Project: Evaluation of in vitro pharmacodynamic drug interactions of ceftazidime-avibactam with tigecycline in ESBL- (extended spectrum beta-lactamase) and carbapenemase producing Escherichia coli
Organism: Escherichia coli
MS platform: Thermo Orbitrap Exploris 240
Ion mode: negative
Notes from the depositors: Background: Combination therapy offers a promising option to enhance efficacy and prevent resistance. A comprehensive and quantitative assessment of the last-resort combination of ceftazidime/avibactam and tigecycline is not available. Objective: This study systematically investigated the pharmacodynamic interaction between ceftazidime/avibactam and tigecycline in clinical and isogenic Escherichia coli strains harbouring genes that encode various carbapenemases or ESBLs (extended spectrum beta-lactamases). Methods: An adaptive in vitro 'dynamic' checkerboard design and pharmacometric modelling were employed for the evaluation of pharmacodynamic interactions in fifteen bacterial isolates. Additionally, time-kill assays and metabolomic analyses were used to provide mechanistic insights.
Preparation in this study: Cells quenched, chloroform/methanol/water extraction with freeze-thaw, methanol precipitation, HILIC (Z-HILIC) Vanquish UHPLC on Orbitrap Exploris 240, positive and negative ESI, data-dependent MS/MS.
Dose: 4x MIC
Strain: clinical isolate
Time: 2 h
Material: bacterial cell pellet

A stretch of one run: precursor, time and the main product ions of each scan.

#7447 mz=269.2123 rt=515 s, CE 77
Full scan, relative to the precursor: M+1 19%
[269.2144,1.000], [235.8862,0.192], [177.0769,0.197], [120.1248,0.201], [107.8781,0.182]

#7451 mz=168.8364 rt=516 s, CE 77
[168.8365,1.000], [45.7098,0.031], [40.9281,0.038], [40.8820,0.028]

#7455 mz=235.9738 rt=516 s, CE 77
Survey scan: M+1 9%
[179.3329,0.109], [94.0761,0.110], [59.0139,1.000], [53.8557,0.123]

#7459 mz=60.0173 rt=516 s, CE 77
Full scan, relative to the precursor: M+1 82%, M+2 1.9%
[60.0173,1.000]

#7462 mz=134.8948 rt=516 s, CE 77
[134.8948,1.000], [129.9242,0.044], [117.1150,0.038], [99.9260,0.158]

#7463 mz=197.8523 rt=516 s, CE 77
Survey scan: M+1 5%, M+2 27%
[179.9836,0.096], [166.1617,0.103], [89.2766,0.083], [86.6557,0.082], [61.9884,1.000]

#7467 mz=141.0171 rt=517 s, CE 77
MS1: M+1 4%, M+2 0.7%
[59.0139,1.000]

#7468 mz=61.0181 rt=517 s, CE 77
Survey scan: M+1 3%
[61.0182,1.000]

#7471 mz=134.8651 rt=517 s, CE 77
[134.8657,1.000], [99.9260,0.108], [63.4301,0.028], [57.6024,0.024]

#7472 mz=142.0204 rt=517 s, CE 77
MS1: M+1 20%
[65.1997,0.181], [60.0173,1.000], [59.0139,0.813], [56.3500,0.178]

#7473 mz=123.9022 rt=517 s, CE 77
[123.9024,1.000], [115.0684,0.068], [99.1365,0.076], [57.1959,0.078], [44.6912,0.072]

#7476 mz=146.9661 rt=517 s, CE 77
[61.9885,1.000], [45.9935,0.031]

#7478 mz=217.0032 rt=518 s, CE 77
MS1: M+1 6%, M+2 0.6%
[217.0029,0.081], [174.9927,0.276], [59.0139,1.000]

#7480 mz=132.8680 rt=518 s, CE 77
[132.8681,1.000], [126.0574,0.027], [90.6629,0.024], [83.2828,0.023], [66.4043,0.025], [65.2116,0.027],
[61.9648,0.026], [44.3394,0.025], [43.3964,0.022], [41.2503,0.024], [40.6092,0.023], [40.1898,0.025]

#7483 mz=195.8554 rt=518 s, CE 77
[101.6102,0.108], [87.6194,0.096], [81.9477,0.112], [61.9884,1.000], [47.2022,0.099]

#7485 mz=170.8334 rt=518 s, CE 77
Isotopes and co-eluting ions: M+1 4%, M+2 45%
[170.8335,1.000], [108.8755,0.020], [44.2692,0.019]

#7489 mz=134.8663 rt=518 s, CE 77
[134.8658,1.000], [99.9263,0.088], [60.9381,0.024], [52.8989,0.025]

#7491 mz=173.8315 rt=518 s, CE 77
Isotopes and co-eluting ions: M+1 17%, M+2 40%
[173.8319,1.000], [144.9518,0.482], [139.4555,0.419], [70.4656,0.418], [58.7128,0.417]

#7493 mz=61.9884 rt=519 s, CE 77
[61.9885,1.000], [45.9935,0.066]

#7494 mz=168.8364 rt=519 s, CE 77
[168.8365,1.000], [79.5674,0.037], [78.6099,0.051]

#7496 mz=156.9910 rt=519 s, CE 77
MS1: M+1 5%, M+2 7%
[153.1544,0.028], [137.9613,0.027], [100.9387,0.030], [59.0139,1.000]

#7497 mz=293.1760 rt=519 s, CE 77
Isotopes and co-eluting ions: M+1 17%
[236.1054,0.582], [221.1546,1.000], [220.1472,0.579], [71.0141,0.068]

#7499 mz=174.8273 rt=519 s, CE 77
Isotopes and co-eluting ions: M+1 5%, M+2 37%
[174.8286,1.000], [131.1425,0.087], [80.4373,0.086], [76.3938,0.087], [75.5541,0.078], [73.8643,0.084],
[59.3331,0.084], [52.8818,0.075], [41.8258,0.094]

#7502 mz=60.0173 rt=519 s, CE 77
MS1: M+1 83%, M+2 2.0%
[60.0173,1.000]

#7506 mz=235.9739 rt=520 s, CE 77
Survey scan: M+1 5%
[213.4546,0.101], [158.3320,0.102], [157.4465,0.099], [148.7476,0.116], [121.6557,0.103], [94.5631,0.095],
[65.3891,0.103], [59.0140,1.000]

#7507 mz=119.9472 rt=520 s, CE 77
[74.3296,0.072], [64.1157,0.082], [61.9884,1.000], [51.5105,0.081], [51.4209,0.076], [44.9878,0.070]

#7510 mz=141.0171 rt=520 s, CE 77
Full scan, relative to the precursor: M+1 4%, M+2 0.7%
[59.0139,1.000]

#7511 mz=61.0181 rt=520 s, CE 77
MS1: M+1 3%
[61.0182,1.000]

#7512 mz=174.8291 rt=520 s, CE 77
[174.8284,1.000], [100.3942,0.075]

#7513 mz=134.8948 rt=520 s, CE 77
[134.8948,1.000], [99.9259,0.142], [67.9746,0.035]
